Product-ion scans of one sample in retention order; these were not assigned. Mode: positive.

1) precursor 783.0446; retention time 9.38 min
87.024	15
87.047	100
145.087	18
175.136	22
200.124	23
203.130	55
204.132	19
219.022	16
233.180	21
261.172	26
359.202	21
417.253	28
457.278	17
475.290	20
591.379	22
649.414	15
762.518	17
763.016	16

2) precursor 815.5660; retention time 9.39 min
102.089	5
117.094	20
175.135	17
176.137	5
215.149	7
233.176	14
313.198	10
328.199	4
371.247	7
389.252	6
505.343	4
545.371	6
563.379	5
621.420	7
679.464	8
785.527	10
787.010	5
815.566	100

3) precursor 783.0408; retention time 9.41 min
87.045	100
99.082	15
115.079	12
117.093	22
145.086	24
175.134	16
200.121	17
203.131	40
204.136	15
233.176	24
258.168	13
341.190	21
359.206	12
417.248	27
475.290	19
591.380	33
631.398	16
762.517	23

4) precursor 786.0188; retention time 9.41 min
87.045	17
115.076	7
200.119	7
203.128	11
229.150	4
258.956	4
301.167	5
319.216	8
359.212	5
399.237	4
417.250	7
475.293	7
533.327	7
707.450	5
762.515	5
763.024	11
763.504	7
786.018	100

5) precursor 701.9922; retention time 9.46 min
87.048	41
115.075	36
117.093	22
135.111	22
157.123	100
204.034	25
215.162	22
234.176	26
284.730	19
293.198	20
313.193	30
421.140	19
501.003	24
655.949	19
698.958	32
699.466	24
699.479	42
699.975	21

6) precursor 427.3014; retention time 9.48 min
78.961	12
107.971	19
109.100	13
118.090	12
119.086	16
146.998	16
191.028	15
193.047	16
209.946	16
262.164	14
319.091	12
343.272	14
371.158	15
410.358	12
425.159	14
425.300	21
425.344	15
427.305	100

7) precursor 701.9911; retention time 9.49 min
99.082	68
101.099	22
106.966	23
115.080	37
157.123	100
175.134	24
198.859	24
206.137	26
215.164	32
223.885	23
265.014	23
429.280	26
442.411	22
625.115	29
655.424	23
681.463	41
681.970	28
698.956	65

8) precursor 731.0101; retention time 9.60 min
117.090	24
157.123	100
158.127	40
175.133	42
233.175	23
235.169	23
253.118	25
284.810	24
372.233	37
414.277	23
418.264	25
428.280	27
529.039	27
681.459	27
688.020	25
713.521	25
727.485	26
727.980	42

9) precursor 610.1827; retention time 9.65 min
149.046	22
167.056	25
221.083	22
239.095	40
240.097	18
281.048	13
285.008	50
299.060	53
300.063	15
303.020	11
344.974	10
355.069	100
356.069	30
357.066	18
400.986	10
415.037	16
418.992	19
420.994	12

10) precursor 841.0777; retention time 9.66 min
46.954	12
68.914	12
87.046	100
99.086	23
101.097	14
117.093	29
145.085	18
166.130	12
175.137	28
200.124	30
203.128	72
229.148	23
261.170	14
357.019	12
359.201	12
417.247	18
793.318	13
826.714	12

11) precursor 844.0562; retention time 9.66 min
87.047	31
117.090	7
145.089	11
200.126	6
201.868	8
261.169	11
319.215	13
371.100	7
404.975	7
417.249	8
461.308	7
591.376	10
650.401	8
820.555	13
821.067	8
841.568	7
842.061	7
844.056	100

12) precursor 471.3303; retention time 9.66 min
100.078	11
107.965	9
137.019	10
138.052	9
162.899	10
175.029	10
184.887	9
190.907	9
208.904	10
242.253	9
259.192	9
301.082	9
353.094	12
415.263	10
427.296	12
466.935	11
469.306	14
471.328	100

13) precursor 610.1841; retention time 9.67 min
149.045	40
167.057	54
221.085	32
239.095	58
240.097	21
281.053	15
285.008	68
286.008	24
299.062	74
300.060	34
301.058	16
303.021	17
355.070	100
356.072	31
357.066	23
400.984	13
418.995	38
419.999	14

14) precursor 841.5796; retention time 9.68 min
87.046	100
88.053	25
99.082	25
117.090	40
145.087	32
197.967	31
200.121	24
203.126	59
219.032	34
256.843	30
261.160	26
331.257	26
341.195	28
360.202	25
399.231	27
417.237	35
765.497	25
814.743	24

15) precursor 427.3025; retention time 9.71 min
46.995	11
87.938	10
90.997	12
95.077	10
144.907	9
146.912	9
156.106	9
184.890	11
203.070	11
245.840	9
267.079	10
279.139	10
285.112	13
331.236	10
332.289	10
408.355	11
425.110	11
427.300	100

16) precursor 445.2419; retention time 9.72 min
124.119	11
183.859	12
184.888	13
209.117	12
216.922	12
246.842	11
256.198	11
267.902	11
276.809	10
353.227	10
359.021	10
366.399	13
399.230	45
399.370	11
432.367	11
443.292	11
443.338	15
445.240	100

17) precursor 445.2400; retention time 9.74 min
124.086	11
162.045	11
163.001	14
176.069	22
190.086	11
198.857	11
200.070	14
221.040	12
225.039	22
237.202	12
341.188	18
353.241	19
357.839	15
399.233	43
400.243	15
443.295	13
443.331	47
445.241	100

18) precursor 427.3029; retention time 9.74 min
90.980	12
144.151	9
175.034	12
176.075	12
184.887	15
203.059	10
213.048	9
220.181	12
230.143	10
255.086	11
269.074	9
305.055	9
371.165	10
381.258	10
398.163	10
425.275	11
425.364	9
427.304	100

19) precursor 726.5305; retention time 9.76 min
80.955	17
87.045	14
91.078	14
105.060	13
117.077	16
119.087	100
120.088	34
133.067	14
133.095	16
196.869	13
200.126	17
203.129	14
394.763	13
400.245	13
413.329	16
642.425	13
681.469	34
682.487	17

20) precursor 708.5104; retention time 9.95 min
216.922	4
226.950	5
439.202	14
440.204	5
495.265	87
496.268	27
551.328	100
551.393	4
552.331	49
553.338	10
607.391	82
608.393	50
609.394	9
663.453	73
664.458	36
665.458	15
706.816	5
708.506	5

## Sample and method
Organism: Staphylococcus aureus
MS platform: maxis
Preparation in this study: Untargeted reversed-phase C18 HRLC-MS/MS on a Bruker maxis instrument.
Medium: RPMI
Project: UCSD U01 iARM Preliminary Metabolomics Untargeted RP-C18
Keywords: UCSD U01
Repository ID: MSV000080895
